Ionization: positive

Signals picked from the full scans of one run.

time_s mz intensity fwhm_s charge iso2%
21 162.956 1.1e4 2 - -
21 380.911 9.0e3 1 - -
21 366.904 8.0e3 1 - -
21 414.005 5.0e3 2 - -
21 157.108 4.8e3 2 - -
21 180.904 3.7e3 1 - -
21 110.071 2.2e4 1 - -
21 137.071 1.9e4 2 - -
21 280.095 1.5e4 1 - -
21 185.960 1.4e4 2 - -
21 369.029 1.3e4 1 - -
21 514.339 1.0e4 1 - -
21 189.136 8.6e3 1 - -
21 290.149 7.5e3 2 - -
21 333.183 6.6e3 2 - -
21 630.948 6.4e3 1 - -
21 499.926 6.4e3 2 - -
21 443.299 6.4e3 1 - -
21 169.986 6.2e3 1 - -
21 432.226 6.1e3 1 - -
21 399.147 5.8e3 1 - -
21 346.208 4.6e3 2 - -
21 353.054 4.1e3 1 - -
21 301.190 4.1e3 2 - -
21 449.237 3.4e3 1 - -
21 390.205 2.8e3 1 - -
21 151.048 2.7e3 1 - -
21 468.891 2.7e3 1 - -
22 320.978 2.2e4 2 - -
22 367.141 1.6e4 1 - -
22 483.950 1.5e4 2 - -
22 331.200 1.1e4 1 - -
22 125.000 9.9e3 1 - -
22 467.974 9.7e3 2 - -
22 304.162 7.0e3 2 - -
22 405.203 6.0e3 2 - -
22 461.966 5.1e3 2 - -
22 592.992 4.5e3 1 - -
22 246.180 4.4e3 2 - -
22 608.961 3.9e3 1 - -
22 204.998 3.8e3 1 - -
22 402.966 3.8e3 1 - -
22 413.123 3.6e3 1 - -
22 373.030 3.5e3 1 - -
22 466.087 3.3e3 1 - -
22 431.240 3.3e3 1 - -
22 533.262 3.2e3 1 - -
22 315.205 1.5e4 3 1 -
22 511.101 1.5e4 2 - -
22 126.022 1.2e4 2 - -
22 219.050 1.2e4 2 - -
22 417.248 9.1e3 1 - -
22 102.056 7.8e3 1 - -
22 276.157 6.8e3 2 - -
22 565.026 6.7e3 2 - -
22 344.088 6.2e3 3 - -
22 300.995 5.7e3 2 - -
22 329.005 5.3e3 2 - -
22 311.023 4.4e3 1 - -
22 268.982 3.7e3 1 - -
22 409.002 3.7e3 1 - -
22 338.952 3.3e3 2 - -
22 335.075 3.3e3 2 - -
22 424.002 3.3e3 2 - -
22 581.008 3.1e3 2 - -
22 281.055 2.8e3 1 - -
22 381.082 2.0e4 2 1 8
22 365.106 1.1e4 2 - -
22 340.023 9.5e3 2 - -
22 283.985 4.9e3 4 - -
22 381.964 3.6e3 2 - -
22 456.911 3.0e3 3 - -
22 414.975 2.7e3 4 - -
22 214.091 1.7e4 2 1 -
22 310.114 3.1e3 2 - -
23 114.067 2.1e4 2 - -
23 132.347 2.0e4 1 - -
23 274.093 1.8e4 2 1 -
23 332.097 1.4e4 2 - -
23 264.121 1.4e4 2 - -
23 171.151 8.1e3 2 - -
23 487.033 6.9e3 2 - -
23 503.008 5.2e3 2 - -
23 262.103 5.0e3 2 - -
23 138.055 3.9e3 2 - -
23 326.959 3.4e3 2 - -
23 528.169 3.0e3 1 - -
23 386.027 2.9e3 3 - -
23 298.055 1.8e4 2 - -
23 228.978 1.4e4 2 - -
23 471.332 8.9e3 2 1 -
23 329.195 8.2e3 2 1 -
23 705.191 8.0e3 2 1 -
23 689.218 5.8e3 2 - -
23 260.172 3.9e3 3 - -
23 300.059 3.7e3 2 - -
23 352.065 3.4e3 2 - -
23 347.205 3.0e3 2 - -
23 563.022 3.0e3 2 - -
23 391.150 3.0e3 2 - -
23 102.091 1.7e4 1 - -
23 244.168 1.4e4 2 - -
23 369.252 1.2e4 2 1 -
23 317.195 7.6e3 2 - -
23 276.120 7.3e3 2 - -
23 402.243 6.5e3 1 - -
23 333.145 5.4e3 2 - -
23 488.263 4.3e3 2 - -
23 430.244 4.0e3 2 - -
23 373.226 4.0e3 2 - -
23 627.386 3.9e3 2 1 -
23 177.008 3.9e3 5 - -
23 473.278 3.7e3 2 - -
23 371.103 3.5e3 3 - -
23 293.950 2.8e3 3 - -
23 358.704 2.7e3 2 - -
24 186.108 1.8e4 2 1 -
24 499.121 1.7e4 2 1 -
24 343.211 1.7e4 2 - -
24 386.242 1.5e4 1 - -
24 542.372 1.5e4 1 1 -
24 136.062 1.4e4 2 - -
24 176.038 1.3e4 2 - -
24 112.050 1.2e4 2 - -
24 272.173 1.2e4 2 1 -
24 362.015 1.0e4 2 - -
24 327.071 1.0e4 2 - -
24 360.227 1.0e4 2 - -
24 271.690 1.0e4 2 - -
24 416.250 9.9e3 1 - -
24 228.081 8.4e3 1 - -
24 125.070 8.2e3 2 - -
24 541.303 8.0e3 2 - -
24 363.190 7.7e3 1 - -
24 324.059 7.5e3 2 - -
24 461.275 7.4e3 1 - -
24 144.103 7.1e3 2 - -
24 346.041 6.9e3 2 - -
24 314.083 5.9e3 2 - -
24 375.223 5.7e3 2 1 -
24 330.061 5.4e3 2 - -
24 432.245 5.3e3 1 - -
24 546.308 5.1e3 2 - -
24 441.112 4.8e3 1 - -
24 311.968 4.6e3 5 - -
24 530.301 4.6e3 2 - -
24 194.049 4.4e3 2 - -
24 331.206 4.2e3 2 - -
24 362.186 3.9e3 2 - -
24 293.945 3.7e3 6 - -
24 388.230 3.7e3 2 - -
24 303.205 3.6e3 2 - -
24 385.129 3.4e3 2 - -
24 314.197 3.1e3 2 - -
24 474.276 3.0e3 2 - -
24 484.290 3.0e3 2 - -
24 627.216 2.9e3 1 - -
24 315.061 2.9e3 2 - -
24 282.119 2.9e3 3 - -
24 372.262 2.8e3 3 - -
24 364.141 2.8e3 1 - -
24 498.135 2.8e3 2 - -
24 174.149 1.4e4 2 - -
24 172.134 9.5e3 2 - -
24 271.154 7.8e3 3 - -
24 483.293 6.6e3 1 - -
24 390.082 6.5e3 2 - -
24 306.133 5.5e3 2 - -
24 374.220 4.6e3 3 - -
24 166.086 4.2e3 2 - -
24 396.965 4.1e3 5 - -
24 316.105 3.7e3 2 - -
24 139.087 3.4e3 1 - -
24 238.039 3.3e3 2 - -
24 312.966 3.3e3 3 - -
24 428.290 3.1e3 2 - -
24 374.105 2.9e3 2 - -
24 234.911 2.9e3 3 - -
24 405.211 1.8e4 2 1 -
24 145.050 6.3e3 2 - -
24 275.936 5.1e3 2 - -
24 207.986 3.1e3 10 - -
25 193.931 8.2e3 8 - -
25 316.998 5.3e3 7 - -
25 223.965 4.2e3 10 - -
25 147.113 3.6e3 6 - -
25 340.016 2.8e3 3 - -
25 161.981 6.7e3 8 - -
25 270.952 6.2e3 3 - -
25 254.011 2.7e3 3 - -
25 136.932 2.1e4 8 - -
25 204.997 5.5e3 8 - -
25 261.057 4.5e3 2 - -
25 202.039 3.9e3 2 - -
25 296.066 3.5e3 3 - -
26 265.023 8.0e3 8 - -
26 292.199 4.4e3 3 1 -
26 179.991 3.9e3 10 - -
26 233.915 2.9e3 3 - -
26 218.983 9.6e3 7 - -
26 141.004 4.4e3 5 - -
26 229.158 3.3e3 3 - -
27 218.154 3.3e3 9 - -
27 113.034 3.3e3 2 - -
28 195.970 2.2e4 9 - -
28 236.995 3.4e3 3 - -
28 232.016 7.9e3 4 - -
28 172.977 3.7e3 5 - -
28 270.952 6.7e3 3 - -
29 232.013 8.4e3 2 - -
29 223.005 3.2e3 4 - -
29 112.979 3.1e3 3 - -
29 298.043 2.7e3 4 - -
29 646.044 3.6e3 5 1 -
30 176.039 3.0e3 3 - -
30 169.046 2.9e3 5 - -
30 199.023 2.9e3 3 - -
31 159.969 9.4e3 6 - -
31 156.043 7.5e3 7 - -
31 123.040 5.4e3 7 - -
31 203.037 8.0e3 3 - -
31 146.028 3.2e3 4 - -
31 220.026 3.2e3 4 - -
31 141.001 1.3e4 5 - -
31 77.039 9.0e3 2 - -
31 88.023 7.6e3 1 - -
31 151.037 4.9e3 7 - -
32 188.129 4.0e3 4 - -
32 202.039 8.4e3 2 - -
32 125.072 7.8e3 2 - -
32 136.062 7.8e3 2 - -
32 160.134 5.8e3 2 - -
32 196.988 7.6e3 2 - -
32 210.021 3.4e3 2 - -
32 273.653 2.9e3 2 - -
32 334.119 2.8e3 4 - -
32 386.241 2.7e3 2 - -
33 361.185 1.7e4 2 - -
33 112.052 1.5e4 2 - -
33 277.032 1.3e4 3 - -
33 327.066 1.1e4 2 - -
33 186.113 9.7e3 1 - -
33 189.125 5.3e3 2 - -
33 368.991 4.9e3 2 - -
33 606.117 4.5e3 2 1 -
33 304.162 3.1e3 2 - -
33 254.004 3.1e3 3 - -
33 416.250 3.0e3 2 - -
33 322.538 3.0e3 2 - -
33 324.060 8.0e3 2 - -
33 174.149 7.9e3 2 - -
33 499.115 6.5e3 3 1 12
33 226.964 1.5e4 3 - -
33 110.010 1.4e4 10 - -
33 201.008 1.3e4 2 - -
33 203.143 1.2e4 2 - -
33 110.976 9.6e3 3 - -
33 139.018 9.4e3 7 - -
33 136.025 8.9e3 2 - -
33 309.049 8.7e3 1 - -
33 362.009 5.7e3 3 - -
33 173.012 3.9e3 1 - -
33 365.007 3.4e3 2 - -
33 316.990 3.4e3 3 - -
33 459.013 3.2e3 2 - -
34 113.964 2.0e4 269 1 4
34 237.030 1.8e4 2 - -
34 170.013 1.7e4 3 - -
34 346.997 1.6e4 3 - -
34 152.003 1.4e4 2 1 -
34 234.028 1.1e4 3 - -
34 154.991 8.2e3 152 - -
34 248.065 8.1e3 1 - -
34 393.001 6.9e3 3 - -
34 206.035 6.7e3 2 - -
34 158.505 5.3e3 3 - -
34 154.035 4.5e3 2 - -
34 229.046 4.5e3 2 - -
34 231.082 4.0e3 1 - -
34 377.025 3.7e3 2 - -
34 166.087 3.2e3 2 - -
34 320.982 3.1e3 3 - -
34 249.046 2.9e3 4 - -
34 297.013 2.9e3 2 - -
34 244.971 2.9e3 2 - -
34 408.977 2.8e3 2 - -
34 353.011 2.8e3 2 - -
34 290.136 5.7e3 2 - -
34 167.511 5.3e3 3 - -
34 354.943 2.9e3 2 - -
34 302.971 9.3e3 3 - -
34 441.111 5.1e3 3 1 -
34 279.092 5.0e3 3 - -
34 145.051 4.5e3 2 - -
34 271.687 5.0e3 3 - -
34 96.045 4.1e3 2 - -
35 265.026 1.6e4 3 - -
35 258.946 4.5e3 7 - -
35 135.028 3.2e3 2 - -
35 324.045 1.4e4 2 1 9
35 330.071 5.6e3 3 - -
36 346.039 1.5e4 3 - -
36 482.076 8.7e3 2 - -
36 179.048 8.4e3 3 - -
36 444.009 4.0e3 3 - -
36 233.059 3.2e3 3 - -
36 394.983 3.1e3 3 - -
36 256.994 2.7e3 2 - -
36 374.027 2.2e4 2 - -
36 193.003 2.1e4 3 - -
36 272.970 1.8e4 3 - -
36 311.031 1.8e4 2 1 -
36 409.001 1.7e4 2 1 -
36 295.063 1.1e4 3 - -
36 117.520 1.1e4 3 - -
36 236.973 1.0e4 3 - -
36 156.020 9.8e3 2 2 -
36 328.536 7.3e3 2 2 -
36 120.020 6.3e3 3 - -
36 288.029 5.4e3 2 - -
36 216.020 4.7e3 3 - -
36 108.514 4.7e3 3 - -
36 401.065 4.5e3 2 1 -
36 292.001 4.3e3 2 - -
36 224.039 4.2e3 1 - -
36 300.009 4.0e3 3 - -
36 327.002 4.0e3 3 - -
36 375.024 3.3e3 2 - -
36 94.041 3.1e3 3 - -
36 208.978 3.0e3 3 - -
36 237.989 2.0e4 3 - -
36 160.030 8.5e3 2 - -
36 239.009 6.9e3 2 - -
36 341.061 5.4e3 2 1 14
36 358.045 5.3e3 2 - -
36 255.997 3.0e3 3 - -
36 280.037 2.8e3 3 - -
36 177.027 2.8e3 6 - -
37 499.028 5.4e3 3 - -
37 126.525 4.0e3 3 - -
37 350.953 3.4e3 3 - -
38 347.024 5.8e3 4 - -
38 213.015 3.8e3 3 - -
38 422.028 6.0e3 4 - -
39 404.016 5.0e3 8 - -
39 277.035 3.9e3 8 - -
39 110.008 1.1e4 3 - -
39 229.155 8.5e3 2 1 -
39 218.983 3.2e3 11 - -
40 290.018 5.5e3 3 - -
40 254.112 4.4e3 2 - -
40 220.023 3.7e3 5 - -
40 384.150 3.2e3 3 - -
40 247.044 5.2e3 8 - -
40 150.079 5.0e3 3 - -
40 405.209 1.6e4 2 1 -
40 208.063 4.3e3 3 - -
41 250.028 6.8e3 2 - -
41 296.032 5.3e3 3 - -
41 278.024 4.0e3 3 - -
41 125.517 3.6e3 3 - -
41 136.015 2.0e4 2 - -
41 130.050 1.4e4 3 - -
41 158.155 9.9e3 3 1 -
41 223.032 9.1e3 4 2 -
41 273.041 7.1e3 3 - -
41 320.945 4.7e3 3 - -
41 288.965 4.4e3 3 - -
41 370.052 3.8e3 3 - -
41 343.019 3.4e3 2 - -
41 257.059 3.4e3 4 - -
41 316.103 3.2e3 3 - -
41 255.003 6.5e3 9 - -
41 232.016 6.3e3 3 - -
41 202.517 3.8e3 6 - -
41 257.066 3.0e3 2 - -
41 386.241 3.0e3 3 - -
41 334.114 2.9e3 4 1 -
41 290.136 2.7e3 3 - -
42 241.156 1.4e4 3 1 -
42 140.999 5.1e3 6 - -
43 279.092 4.8e3 3 - -
43 249.152 9.6e3 6 - -
43 345.030 3.0e3 7 2 -
43 220.999 3.1e3 1 - -
44 112.979 3.7e3 8 - -
44 182.985 2.7e3 12 - -
44 174.149 3.2e3 6 - -
45 139.989 3.8e3 38 - -
45 232.927 3.7e3 4 - -
46 118.124 5.5e3 15 - -
47 206.048 7.5e3 5 - -
47 279.092 5.0e3 3 - -
47 173.001 3.3e3 16 - -
47 247.044 3.1e3 5 - -
48 364.065 7.0e3 7 - -
48 412.983 6.3e3 6 1 -
48 180.541 4.6e3 6 - -
48 277.035 3.8e3 3 - -
48 245.083 3.8e3 7 - -
